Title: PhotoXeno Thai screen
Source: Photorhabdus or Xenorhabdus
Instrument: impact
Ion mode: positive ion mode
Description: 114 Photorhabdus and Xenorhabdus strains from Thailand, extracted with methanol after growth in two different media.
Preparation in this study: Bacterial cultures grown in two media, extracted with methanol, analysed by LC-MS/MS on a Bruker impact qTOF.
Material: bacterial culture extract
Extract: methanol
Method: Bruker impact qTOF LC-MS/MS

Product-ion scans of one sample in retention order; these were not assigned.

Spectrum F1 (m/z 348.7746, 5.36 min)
(100.111 9999)
(114.091 3535)
(128.106 2298)
(142.086 2768)
(156.101 1459)
(199.180 1323)
(227.176 1144)
(230.197 864)
(343.282 3798)
(348.778 684)

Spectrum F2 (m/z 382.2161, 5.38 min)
(99.043 1268)
(111.043 1118)
(122.064 2014)
(133.085 9999)
(144.077 3986)
(166.090 3144)
(177.112 3022)
(188.103 2481)
(379.246 2182)
(379.748 1241)

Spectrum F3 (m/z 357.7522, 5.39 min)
(100.111 3261)
(102.067 5180)
(114.091 3181)
(118.068 9999)
(124.080 2280)
(133.085 7612)
(142.086 2800)
(177.112 2317)
(217.137 2323)
(343.281 2109)

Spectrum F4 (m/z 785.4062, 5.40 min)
(133.086 479)
(136.060 370)
(301.982 490)
(347.973 281)
(348.070 662)
(485.212 313)
(489.184 250)
(507.005 2042)
(509.002 261)
(785.410 9999)

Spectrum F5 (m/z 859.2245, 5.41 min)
(136.061 7587)
(137.064 410)
(348.070 9999)
(349.073 1041)
(410.027 409)
(540.034 756)
(859.228 470)

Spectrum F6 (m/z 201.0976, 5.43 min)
(95.060 3759)
(103.053 1241)
(115.054 1638)
(123.054 1940)
(127.054 2469)
(128.061 9999)
(129.069 5434)
(154.074 1976)
(155.060 3025)
(157.064 4506)

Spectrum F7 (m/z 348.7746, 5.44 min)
(100.111 9999)
(114.090 3969)
(128.106 3440)
(142.086 3051)
(156.101 2517)
(199.180 1708)
(227.176 1797)
(340.260 2013)
(343.282 2018)
(348.779 1728)

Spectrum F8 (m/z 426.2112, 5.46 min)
(126.054 870)
(136.061 1871)
(144.065 1125)
(152.056 500)
(348.070 1317)
(422.259 435)
(422.759 303)
(423.207 352)
(423.707 335)
(426.215 9999)

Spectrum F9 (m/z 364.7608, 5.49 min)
(100.111 9999)
(114.090 2646)
(118.067 2383)
(128.106 2751)
(134.026 1990)
(142.086 2030)
(156.101 1858)
(199.180 1629)
(357.297 1296)
(364.764 1594)

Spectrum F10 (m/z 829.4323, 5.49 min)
(133.083 1163)
(211.144 545)
(233.128 576)
(261.122 1561)
(358.198 1268)
(413.270 524)
(455.252 5175)
(456.250 1332)
(471.261 681)
(829.437 9999)

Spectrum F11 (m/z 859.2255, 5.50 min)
(136.061 7626)
(348.070 9999)
(349.074 1133)
(410.027 597)
(540.036 748)
(859.231 597)

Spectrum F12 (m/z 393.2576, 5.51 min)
(102.066 1411)
(124.079 1276)
(133.085 9999)
(144.076 6528)
(155.098 1632)
(166.091 3798)
(177.112 3733)
(188.104 2854)
(299.213 2663)
(393.260 8935)

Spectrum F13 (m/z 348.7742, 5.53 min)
(100.111 9999)
(114.091 2763)
(128.106 1565)
(142.086 2125)
(156.102 1137)
(185.165 1077)
(213.160 1078)
(227.178 1105)
(340.260 1637)
(348.779 1280)

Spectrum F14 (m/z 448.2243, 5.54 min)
(99.043 116)
(133.086 276)
(144.077 105)
(150.058 117)
(297.075 1102)
(298.079 189)
(437.236 239)
(445.222 344)
(445.723 236)
(448.228 9999)

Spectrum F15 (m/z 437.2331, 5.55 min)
(111.043 2412)
(133.085 9999)
(144.077 2551)
(157.065 9726)
(158.068 2127)
(177.112 2827)
(226.085 2070)
(252.127 2644)
(435.216 1913)
(437.236 2468)

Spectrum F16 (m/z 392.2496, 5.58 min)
(100.110 3693)
(114.090 3435)
(121.050 7206)
(149.023 5903)
(213.160 2915)
(229.086 3867)
(300.204 8515)
(326.243 3435)
(355.784 4267)
(392.253 9999)

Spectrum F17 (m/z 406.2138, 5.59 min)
(102.066 8183)
(111.072 787)
(124.080 3283)
(133.085 9999)
(134.978 706)
(137.045 1481)
(141.089 674)
(146.092 687)
(155.099 761)
(177.112 1687)

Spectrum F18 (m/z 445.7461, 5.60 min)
(99.043 1932)
(100.050 1084)
(111.043 1572)
(122.064 1981)
(133.085 9999)
(144.077 2451)
(155.070 1560)
(166.091 997)
(177.112 2274)
(263.150 1045)

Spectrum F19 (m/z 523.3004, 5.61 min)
(132.100 1372)
(133.086 2502)
(134.026 9999)
(256.100 1471)
(257.109 2037)
(350.979 3564)
(508.234 1896)
(520.238 1937)
(521.175 1697)
(523.307 2673)

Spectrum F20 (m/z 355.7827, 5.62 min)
(100.111 9999)
(101.115 625)
(114.091 1271)
(128.107 2702)
(142.086 825)
(156.102 2065)
(199.181 1224)
(227.176 1088)
(354.276 1174)
(355.787 1164)

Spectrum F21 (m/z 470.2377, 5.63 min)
(133.086 343)
(234.094 246)
(262.089 339)
(263.052 199)
(333.039 533)
(438.265 184)
(459.252 315)
(467.234 316)
(468.236 245)
(470.242 9999)

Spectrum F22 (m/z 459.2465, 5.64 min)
(99.043 1772)
(111.045 1728)
(133.086 9999)
(144.077 2276)
(155.071 1312)
(177.113 1564)
(189.134 3589)
(208.102 1555)
(252.127 2093)
(379.245 1346)

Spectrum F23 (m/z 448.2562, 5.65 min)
(133.085 9999)
(134.088 1148)
(144.076 4760)
(166.090 3830)
(177.112 2851)
(188.103 2254)
(210.117 1871)
(232.130 1500)
(302.150 4772)
(439.252 1697)

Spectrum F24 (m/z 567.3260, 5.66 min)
(133.085 9999)
(177.112 4096)
(195.123 1110)
(199.097 950)
(239.149 1295)
(283.175 1166)
(287.149 856)
(421.256 1505)
(421.757 833)
(567.329 2003)

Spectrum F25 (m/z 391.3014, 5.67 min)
(100.111 6332)
(114.090 7148)
(142.086 5073)
(157.064 5634)
(227.177 3542)
(326.244 4194)
(340.260 3606)
(355.787 9999)
(356.287 3178)
(371.311 3188)

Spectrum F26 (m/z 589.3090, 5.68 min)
(133.085 8529)
(155.070 893)
(177.112 3025)
(195.123 901)
(239.149 844)
(243.123 855)
(421.257 2661)
(421.758 1282)
(586.305 920)
(589.313 9999)

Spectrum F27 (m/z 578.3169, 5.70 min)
(133.085 9999)
(301.151 3344)
(349.183 2551)
(393.208 3581)
(421.254 6620)
(421.759 3142)
(574.308 3008)
(574.803 2466)
(576.265 8564)
(578.320 5034)

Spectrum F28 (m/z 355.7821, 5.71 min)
(100.111 9999)
(114.091 1180)
(128.106 2634)
(142.086 994)
(156.102 2138)
(199.180 884)
(227.177 1050)
(340.260 1261)
(354.277 873)
(355.786 1406)

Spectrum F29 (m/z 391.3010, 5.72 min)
(114.091 9716)
(142.086 9999)
(185.165 5502)
(213.160 5273)
(255.169 1112)
(326.244 9281)
(327.248 1599)
(343.282 3647)
(355.786 1525)
(391.306 2798)

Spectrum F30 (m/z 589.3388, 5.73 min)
(133.085 9999)
(177.112 3274)
(195.122 1433)
(221.139 967)
(239.148 1145)
(243.123 799)
(283.174 975)
(287.148 799)
(327.203 790)
(589.338 1571)

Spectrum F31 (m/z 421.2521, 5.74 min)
(159.044 579)
(215.107 2468)
(232.133 5537)
(233.117 1188)
(250.144 9999)
(251.147 788)
(274.071 607)
(390.155 1293)
(407.181 3657)
(408.166 1721)

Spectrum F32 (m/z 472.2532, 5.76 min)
(102.066 1485)
(124.080 1141)
(133.085 3501)
(155.099 663)
(157.064 907)
(166.090 748)
(177.112 1093)
(469.249 1262)
(470.090 652)
(472.258 9999)

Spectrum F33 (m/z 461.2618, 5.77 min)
(133.085 9999)
(144.075 8002)
(166.090 3049)
(177.112 4802)
(188.103 4877)
(210.116 2256)
(232.132 2225)
(441.272 1341)
(442.763 2225)
(461.263 1311)

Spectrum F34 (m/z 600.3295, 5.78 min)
(133.085 9999)
(177.113 2968)
(211.147 2420)
(349.183 2374)
(426.188 2556)
(492.239 2602)
(525.978 3698)
(596.823 3012)
(597.330 3515)
(600.337 3105)

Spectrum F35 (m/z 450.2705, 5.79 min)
(102.067 3056)
(124.080 1910)
(133.085 7680)
(155.098 2676)
(177.111 2451)
(199.125 1897)
(425.193 1805)
(447.173 9999)
(448.177 3676)
(448.735 1317)

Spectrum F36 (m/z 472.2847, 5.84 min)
(102.066 1675)
(124.080 2278)
(133.085 8046)
(155.099 2573)
(157.064 9999)
(158.069 3398)
(177.112 2910)
(221.139 1137)
(260.074 4226)
(261.077 1876)

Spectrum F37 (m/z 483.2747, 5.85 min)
(102.066 1946)
(133.086 9999)
(144.076 8114)
(157.064 1725)
(166.091 6503)
(177.113 5825)
(188.103 6362)
(210.116 3418)
(221.137 3227)
(481.261 1788)

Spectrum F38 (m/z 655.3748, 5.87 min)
(131.070 933)
(133.085 9999)
(155.069 709)
(177.112 3679)
(195.122 673)
(221.138 774)
(239.149 743)
(283.175 723)
(287.148 798)
(327.201 687)

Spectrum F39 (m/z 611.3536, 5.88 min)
(95.049 1476)
(102.053 1269)
(113.059 1333)
(131.067 1269)
(133.085 9999)
(177.110 3935)
(312.156 1666)
(331.178 1523)
(399.261 1349)
(611.357 1999)

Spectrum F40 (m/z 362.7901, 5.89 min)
(100.111 9999)
(114.091 536)
(128.106 3386)
(156.102 2458)
(199.180 1188)
(227.177 891)
(241.191 818)
(244.213 673)
(354.276 1377)
(362.794 1273)

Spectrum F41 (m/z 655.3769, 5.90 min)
(131.069 640)
(133.085 9999)
(134.088 749)
(177.112 3405)
(195.124 677)
(221.138 662)
(239.149 721)
(243.123 775)
(283.175 908)
(327.201 705)

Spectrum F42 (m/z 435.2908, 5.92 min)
(133.085 5141)
(134.027 2929)
(143.117 5449)
(171.113 6620)
(185.164 1994)
(270.180 1731)
(275.170 2096)
(388.256 2082)
(431.253 2286)
(435.294 9999)

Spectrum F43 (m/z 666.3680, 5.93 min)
(133.085 9999)
(177.112 3259)
(261.131 1528)
(305.158 1576)
(349.183 1363)
(393.207 1235)
(437.236 1368)
(481.263 1632)
(525.289 1673)
(666.372 4111)

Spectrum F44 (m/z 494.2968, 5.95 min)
(102.065 852)
(131.069 1070)
(133.085 9999)
(146.095 935)
(155.071 1294)
(173.042 1282)
(177.112 3364)
(221.142 839)
(265.163 1025)
(437.235 1153)

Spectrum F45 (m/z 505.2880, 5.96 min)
(133.085 4558)
(166.090 1052)
(177.112 1335)
(457.175 1172)
(501.259 1121)
(501.591 1357)
(501.929 940)
(503.180 1507)
(503.265 9999)
(503.600 7846)

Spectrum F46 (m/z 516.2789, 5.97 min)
(102.066 2272)
(124.080 2323)
(133.085 9999)
(146.093 945)
(155.098 3452)
(177.112 4826)
(199.125 1841)
(221.139 2937)
(243.152 1141)
(516.279 941)

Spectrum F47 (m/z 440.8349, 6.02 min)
(133.084 1161)
(134.027 852)
(142.087 863)
(170.080 847)
(185.165 2047)
(213.160 2893)
(230.121 1064)
(326.244 9999)
(327.247 1395)
(398.256 1064)

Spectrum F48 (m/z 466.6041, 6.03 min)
(102.067 684)
(131.069 648)
(133.085 9999)
(134.088 792)
(177.112 4187)
(195.123 1061)
(221.138 1337)
(283.177 1033)
(415.253 650)
(422.256 961)

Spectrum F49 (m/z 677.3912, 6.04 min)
(133.085 9999)
(134.088 1390)
(137.057 1203)
(177.111 5019)
(195.122 851)
(239.151 954)
(273.162 809)
(287.148 1203)
(371.224 944)
(392.182 1826)

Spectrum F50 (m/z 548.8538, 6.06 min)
(133.085 7553)
(144.076 4148)
(166.090 3564)
(177.114 2944)
(188.103 2353)
(232.129 1417)
(545.203 3230)
(545.288 1654)
(547.292 9999)
(548.858 1423)

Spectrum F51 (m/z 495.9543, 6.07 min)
(133.085 9999)
(177.112 3452)
(195.123 831)
(221.138 848)
(239.148 781)
(283.175 643)
(327.202 641)
(371.228 660)
(415.255 619)
(495.957 1827)

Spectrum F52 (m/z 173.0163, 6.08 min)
(97.995 587)
(98.983 9999)
(100.988 807)
(103.053 1189)
(115.053 1086)
(117.069 1659)
(118.071 529)
(126.036 1204)
(128.060 1072)
(129.070 1204)

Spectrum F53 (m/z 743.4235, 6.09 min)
(111.043 580)
(131.069 732)
(133.085 9999)
(134.088 672)
(175.096 834)
(177.112 3877)
(221.139 826)
(239.149 700)
(283.175 723)
(327.202 760)

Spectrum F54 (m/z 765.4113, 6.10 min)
(133.085 3364)
(134.089 295)
(177.112 1288)
(221.138 335)
(331.175 229)
(754.425 375)
(762.407 317)
(762.933 546)
(763.438 384)
(765.416 9999)

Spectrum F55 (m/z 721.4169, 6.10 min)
(113.059 566)
(133.085 9999)
(177.112 4729)
(195.122 521)
(221.138 1276)
(239.147 640)
(265.167 493)
(283.175 1066)
(327.202 514)
(371.225 646)

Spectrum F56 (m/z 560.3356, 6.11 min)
(102.066 2079)
(124.080 1886)
(131.069 1072)
(133.085 9999)
(155.099 2065)
(157.064 1007)
(177.112 5429)
(199.126 1548)
(221.138 2727)
(243.150 1208)

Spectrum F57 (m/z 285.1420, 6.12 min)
(98.983 9999)
(191.085 1235)
(192.092 2138)
(193.096 1119)
(202.077 584)
(203.084 614)
(204.092 469)
(220.088 2551)
(221.092 791)

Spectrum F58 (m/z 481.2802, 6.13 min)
(128.070 2539)
(133.085 8691)
(157.064 1529)
(170.082 7626)
(177.112 3999)
(188.091 9999)
(202.180 3564)
(221.140 1490)
(293.130 1538)
(335.748 1365)

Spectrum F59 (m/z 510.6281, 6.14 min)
(133.085 9999)
(134.089 727)
(177.112 3945)
(195.123 660)
(221.139 1001)
(239.149 803)
(283.175 842)
(327.202 805)
(371.227 765)
(415.254 691)

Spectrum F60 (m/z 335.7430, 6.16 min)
(129.102 2932)
(130.085 2922)
(147.112 6894)
(171.149 9999)
(172.153 1120)
(185.165 5541)
(199.144 3667)
(213.159 4836)
(260.197 6972)
(312.227 1234)

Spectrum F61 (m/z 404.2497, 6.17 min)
(100.111 4582)
(102.066 6650)
(124.080 4355)
(128.107 2112)
(133.085 9999)
(142.087 2118)
(177.112 2293)
(313.230 4021)
(340.258 2524)
(404.254 7206)

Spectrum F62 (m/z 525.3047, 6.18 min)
(131.070 736)
(133.085 9999)
(134.089 601)
(177.112 3625)
(221.138 1021)
(239.149 597)
(283.176 680)
(371.228 632)
(415.255 698)
(525.307 1503)

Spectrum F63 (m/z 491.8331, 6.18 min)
(133.085 1257)
(177.113 762)
(185.128 4475)
(256.201 1150)
(275.171 1191)
(284.197 1224)
(383.265 754)
(388.254 1930)
(487.321 902)
(491.838 9999)

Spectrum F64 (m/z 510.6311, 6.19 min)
(133.085 9999)
(155.098 781)
(177.112 4221)
(195.123 671)
(221.138 1373)
(239.149 688)
(327.201 859)
(371.229 729)
(388.255 644)
(415.254 760)

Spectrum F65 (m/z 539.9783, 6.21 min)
(131.069 671)
(133.085 9999)
(177.112 4035)
(195.123 612)
(221.138 1150)
(283.175 702)
(327.202 659)
(371.227 618)
(459.280 630)
(539.985 1485)

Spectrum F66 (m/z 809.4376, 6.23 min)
(131.069 1005)
(133.085 9999)
(134.089 526)
(175.097 806)
(177.112 3139)
(178.116 537)
(221.139 1134)
(239.150 561)
(327.202 557)
(809.440 6923)

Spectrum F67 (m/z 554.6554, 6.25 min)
(131.070 620)
(133.085 9999)
(134.089 662)
(155.070 532)
(175.097 618)
(177.112 3740)
(221.139 1272)
(283.175 600)
(371.228 602)
(554.659 1621)

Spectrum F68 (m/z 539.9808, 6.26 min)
(131.070 942)
(133.085 9999)
(177.112 4719)
(221.139 1492)
(239.148 856)
(283.175 925)
(327.200 1055)
(371.226 745)
(459.280 708)
(539.985 1277)

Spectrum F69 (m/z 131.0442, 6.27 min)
(96.996 512)
(102.045 2362)
(103.053 9999)
(104.060 1142)
(105.045 3857)
(120.021 945)
(128.066 512)

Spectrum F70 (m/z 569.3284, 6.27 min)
(131.069 851)
(133.085 9999)
(134.089 655)
(175.096 756)
(177.112 4033)
(221.138 1224)
(326.244 1404)
(371.227 687)
(439.328 659)
(569.332 1637)

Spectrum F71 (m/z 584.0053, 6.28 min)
(131.070 714)
(133.085 9999)
(144.076 741)
(155.071 491)
(166.090 652)
(177.112 4101)
(221.138 963)
(265.165 554)
(327.202 549)
(371.228 716)

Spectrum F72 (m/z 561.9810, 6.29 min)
(133.086 9999)
(177.112 4841)
(221.139 1694)
(327.204 1238)
(371.227 1123)
(426.250 1143)
(481.263 1357)
(559.962 1243)
(560.298 1222)
(561.973 4170)

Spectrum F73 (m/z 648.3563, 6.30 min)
(102.066 1518)
(124.080 3027)
(133.085 9999)
(146.093 1354)
(155.098 3127)
(177.112 5927)
(199.125 1859)
(221.138 3083)
(265.165 1739)
(648.359 2561)

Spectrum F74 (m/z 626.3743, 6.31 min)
(131.069 881)
(133.086 9999)
(134.089 784)
(144.077 1163)
(157.065 1629)
(177.112 4160)
(221.138 870)
(525.289 1146)
(606.331 737)
(611.646 864)

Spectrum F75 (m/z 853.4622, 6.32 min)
(113.059 802)
(131.070 954)
(133.086 9999)
(134.089 1033)
(177.113 4680)
(221.139 1649)
(283.175 920)
(415.251 926)
(441.300 1146)
(853.464 5527)

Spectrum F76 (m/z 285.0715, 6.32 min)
(129.069 2057)
(157.064 3310)
(191.086 6132)
(192.093 9999)
(193.097 2092)
(202.077 1571)
(203.085 2654)
(205.100 1966)
(220.088 9970)
(221.092 3452)

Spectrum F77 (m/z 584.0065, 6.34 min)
(131.070 690)
(133.085 9999)
(155.099 618)
(177.112 3996)
(221.138 1022)
(283.176 583)
(327.202 793)
(371.228 727)
(415.254 779)
(584.009 1155)

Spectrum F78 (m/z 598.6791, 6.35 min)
(133.085 9999)
(134.089 587)
(155.099 641)
(175.096 665)
(177.112 4538)
(221.138 1272)
(327.201 724)
(415.254 565)
(459.280 590)
(598.684 1330)

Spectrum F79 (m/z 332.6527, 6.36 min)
(147.113 9320)
(155.085 7157)
(157.065 9198)
(171.149 8334)
(183.079 6293)
(185.165 9999)
(213.158 6113)
(260.197 9750)
(270.150 8642)
(326.251 5678)

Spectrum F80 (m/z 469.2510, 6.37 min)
(133.085 4160)
(144.076 1733)
(166.090 1417)
(177.112 2252)
(371.160 1911)
(448.207 2661)
(449.192 9999)
(450.195 3313)
(466.217 1529)
(469.256 1444)

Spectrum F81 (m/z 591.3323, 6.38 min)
(133.085 9037)
(177.112 4111)
(271.133 5190)
(300.122 1875)
(303.098 8793)
(304.103 2119)
(311.125 9999)
(312.129 1800)
(377.667 1589)
(452.188 3188)

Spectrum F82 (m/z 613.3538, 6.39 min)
(131.069 765)
(133.085 9999)
(134.089 741)
(155.098 777)
(175.096 702)
(177.112 3762)
(221.138 1315)
(283.176 731)
(326.174 893)
(613.357 1064)

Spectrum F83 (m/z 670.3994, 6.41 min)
(102.066 1743)
(131.069 1774)
(133.085 9999)
(166.089 1699)
(177.112 3801)
(213.160 2474)
(260.073 2771)
(271.133 3069)
(378.238 2771)
(430.146 3264)

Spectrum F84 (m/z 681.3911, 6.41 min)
(133.085 6757)
(177.112 5532)
(271.133 6337)
(390.155 6118)
(391.112 6445)
(396.654 4101)
(408.165 7143)
(409.124 3259)
(679.374 7543)
(679.703 9999)

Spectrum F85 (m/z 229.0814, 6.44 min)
(105.032 9999)
(115.053 2123)
(128.061 2878)
(129.068 2114)
(153.068 1527)
(154.076 1918)
(155.059 1616)
(155.086 3215)
(157.064 1510)
(182.058 2335)

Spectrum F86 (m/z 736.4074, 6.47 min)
(102.067 1667)
(124.079 1531)
(133.085 9999)
(146.093 1548)
(155.098 3711)
(177.112 6606)
(199.125 2934)
(221.138 3210)
(265.165 1560)
(736.411 4309)

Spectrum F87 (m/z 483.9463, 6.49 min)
(133.085 4045)
(146.093 1600)
(155.098 1606)
(177.112 2741)
(183.081 4182)
(390.155 3899)
(408.165 3476)
(459.190 9999)
(460.194 3017)
(470.160 2575)

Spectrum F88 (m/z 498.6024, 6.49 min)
(124.080 3037)
(133.085 9999)
(144.077 3091)
(146.093 2234)
(155.100 1988)
(166.090 4008)
(177.111 5927)
(188.103 3291)
(221.138 2347)
(232.129 1919)

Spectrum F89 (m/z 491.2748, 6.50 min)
(102.066 3652)
(124.080 4238)
(133.085 9999)
(146.093 1795)
(155.099 4487)
(177.112 6020)
(199.125 3530)
(221.137 3000)
(265.165 1440)
(459.189 1579)

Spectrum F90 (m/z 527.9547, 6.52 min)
(102.066 1389)
(124.080 1564)
(133.085 4985)
(144.077 2370)
(155.098 1344)
(166.090 2468)
(177.112 2282)
(188.103 1778)
(210.116 1606)
(527.957 9999)

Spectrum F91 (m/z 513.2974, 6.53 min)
(102.067 3559)
(124.080 2749)
(133.085 9999)
(144.077 4948)
(155.099 3183)
(166.090 4394)
(177.112 5947)
(188.103 3784)
(210.116 2602)
(221.139 2946)

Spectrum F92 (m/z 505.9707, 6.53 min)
(102.066 3278)
(124.080 3645)
(133.085 9999)
(146.093 2057)
(155.099 4929)
(177.112 6567)
(199.125 2488)
(221.138 3244)
(243.152 2190)
(265.164 1477)

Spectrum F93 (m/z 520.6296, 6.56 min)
(102.066 3327)
(124.080 3840)
(133.085 9999)
(146.093 1866)
(155.099 4340)
(177.112 6816)
(199.125 2702)
(221.138 3571)
(243.152 1734)
(265.165 1620)

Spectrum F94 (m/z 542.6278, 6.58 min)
(102.066 3257)
(124.080 3869)
(133.085 9999)
(144.076 4270)
(155.098 3042)
(166.090 4748)
(177.112 6293)
(188.103 3481)
(210.116 2441)
(221.138 3027)

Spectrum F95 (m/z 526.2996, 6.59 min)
(102.067 2252)
(124.079 2145)
(133.085 9999)
(146.092 2722)
(155.097 2359)
(166.090 2822)
(177.112 6127)
(188.102 3564)
(221.139 3266)
(508.207 2210)

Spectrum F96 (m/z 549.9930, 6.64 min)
(102.066 3198)
(124.080 3835)
(133.085 9999)
(146.093 2116)
(155.098 4516)
(177.112 6586)
(199.125 3025)
(221.138 3596)
(243.151 2116)
(265.164 1277)

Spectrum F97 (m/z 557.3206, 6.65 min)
(102.067 2593)
(124.080 3191)
(133.085 9999)
(144.077 3474)
(155.098 2636)
(166.090 4624)
(177.112 7265)
(188.104 2910)
(221.139 2231)
(232.128 2285)

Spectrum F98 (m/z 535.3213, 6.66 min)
(102.065 4167)
(124.080 2822)
(133.085 9999)
(146.092 2654)
(155.099 5497)
(168.109 2036)
(177.112 7631)
(199.126 3120)
(221.137 4060)
(265.163 2844)

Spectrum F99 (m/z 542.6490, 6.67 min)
(102.066 3408)
(117.091 2710)
(124.080 3567)
(133.085 9999)
(146.092 2505)
(155.098 4626)
(177.113 3725)
(199.123 3183)
(221.139 2551)
(265.163 2595)

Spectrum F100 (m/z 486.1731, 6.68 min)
(114.089 2751)
(124.080 6374)
(133.085 6432)
(144.078 2955)
(157.065 3303)
(166.089 9999)
(177.111 6374)
(188.103 4752)
(254.141 2897)
(482.758 3534)

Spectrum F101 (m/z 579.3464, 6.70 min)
(102.066 3010)
(124.080 3723)
(133.085 9999)
(146.093 1953)
(155.098 4397)
(177.112 7333)
(199.126 2915)
(221.138 4328)
(243.151 2668)
(265.165 1711)

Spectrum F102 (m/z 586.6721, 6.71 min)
(102.067 2654)
(124.079 3281)
(133.086 9999)
(144.077 4502)
(155.099 2661)
(166.090 5561)
(177.112 6191)
(188.103 4360)
(221.138 3120)
(232.130 2700)

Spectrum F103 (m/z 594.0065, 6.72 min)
(102.066 2749)
(124.080 3523)
(133.085 9999)
(146.093 2347)
(155.098 3916)
(177.112 6777)
(199.125 3247)
(221.138 4182)
(243.151 1975)
(265.165 1548)

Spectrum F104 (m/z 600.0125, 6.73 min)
(102.066 2356)
(124.080 2331)
(133.085 9999)
(144.076 4340)
(155.098 2323)
(166.090 3244)
(177.112 5917)
(188.103 3730)
(210.116 2995)
(221.138 3110)

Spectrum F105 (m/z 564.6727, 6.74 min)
(102.066 2964)
(124.080 1669)
(133.085 4765)
(155.098 3132)
(177.112 2812)
(199.124 1438)
(221.138 2085)
(287.125 9999)
(288.129 1313)
(299.162 2369)

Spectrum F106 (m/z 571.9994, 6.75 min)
(124.077 3017)
(133.085 9174)
(146.093 3164)
(170.082 2529)
(177.112 8368)
(221.140 3430)
(287.125 9999)
(288.128 4038)
(309.164 3017)
(553.182 4282)

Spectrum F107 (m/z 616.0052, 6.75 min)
(124.080 2527)
(133.085 9999)
(144.077 4426)
(155.099 2232)
(166.090 4975)
(177.112 6269)
(188.103 4089)
(210.116 3069)
(221.138 3432)
(616.010 7817)

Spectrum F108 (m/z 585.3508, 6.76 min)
(124.079 4062)
(133.085 7001)
(144.076 2666)
(146.093 2098)
(155.099 2976)
(177.112 5444)
(210.117 2235)
(303.098 9999)
(321.143 2358)
(326.157 6816)

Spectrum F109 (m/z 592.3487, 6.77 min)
(102.067 2732)
(124.080 2408)
(133.086 9999)
(146.093 2551)
(155.099 4060)
(177.112 6659)
(199.125 3672)
(221.138 4746)
(243.152 2668)
(326.157 3925)

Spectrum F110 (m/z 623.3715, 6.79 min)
(102.066 2934)
(124.080 3923)
(133.085 9999)
(146.093 2135)
(155.099 4550)
(177.112 6440)
(199.125 3032)
(221.138 3986)
(243.151 1988)
(265.164 1681)

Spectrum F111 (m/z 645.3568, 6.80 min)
(124.079 2080)
(133.085 8754)
(144.076 4170)
(166.090 4250)
(177.112 4890)
(188.103 3513)
(210.116 2247)
(221.138 2099)
(232.129 2319)
(645.359 9999)

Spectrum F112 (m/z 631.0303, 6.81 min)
(102.066 2138)
(133.085 9999)
(144.076 3752)
(146.092 2241)
(155.098 3737)
(166.090 3921)
(177.112 7265)
(188.102 3340)
(210.116 2983)
(221.138 4394)

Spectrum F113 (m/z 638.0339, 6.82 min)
(102.066 2746)
(124.080 3247)
(133.085 9999)
(146.093 2373)
(155.098 4143)
(177.112 6923)
(199.125 3103)
(221.138 4008)
(243.151 2259)
(265.164 1765)

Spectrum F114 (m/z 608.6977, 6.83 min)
(102.066 2583)
(124.080 3474)
(133.085 9999)
(146.093 3025)
(155.097 2469)
(166.089 2563)
(177.112 3913)
(183.080 2727)
(221.138 3903)
(243.150 1885)

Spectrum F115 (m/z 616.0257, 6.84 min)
(124.081 3872)
(133.086 9999)
(146.093 4011)
(155.099 4311)
(166.089 4650)
(168.107 2676)
(177.113 5507)
(183.080 5190)
(188.104 4631)
(221.137 5688)

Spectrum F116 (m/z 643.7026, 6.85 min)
(124.080 2890)
(133.085 9999)
(144.076 3359)
(155.098 2907)
(166.090 2196)
(168.106 1858)
(177.112 6406)
(188.103 3154)
(199.127 2267)
(221.138 3095)

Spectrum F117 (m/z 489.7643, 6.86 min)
(102.066 4912)
(124.080 5087)
(133.085 9999)
(146.093 2895)
(155.098 4060)
(168.107 1258)
(177.112 5878)
(199.125 2558)
(221.139 2408)
(243.152 1161)

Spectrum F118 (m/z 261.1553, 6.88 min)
(101.948 3095)
(103.053 3208)
(111.042 5844)
(117.070 4526)
(120.080 9999)
(157.063 4440)
(191.087 2951)
(192.093 5673)
(220.086 3066)
(241.121 6762)
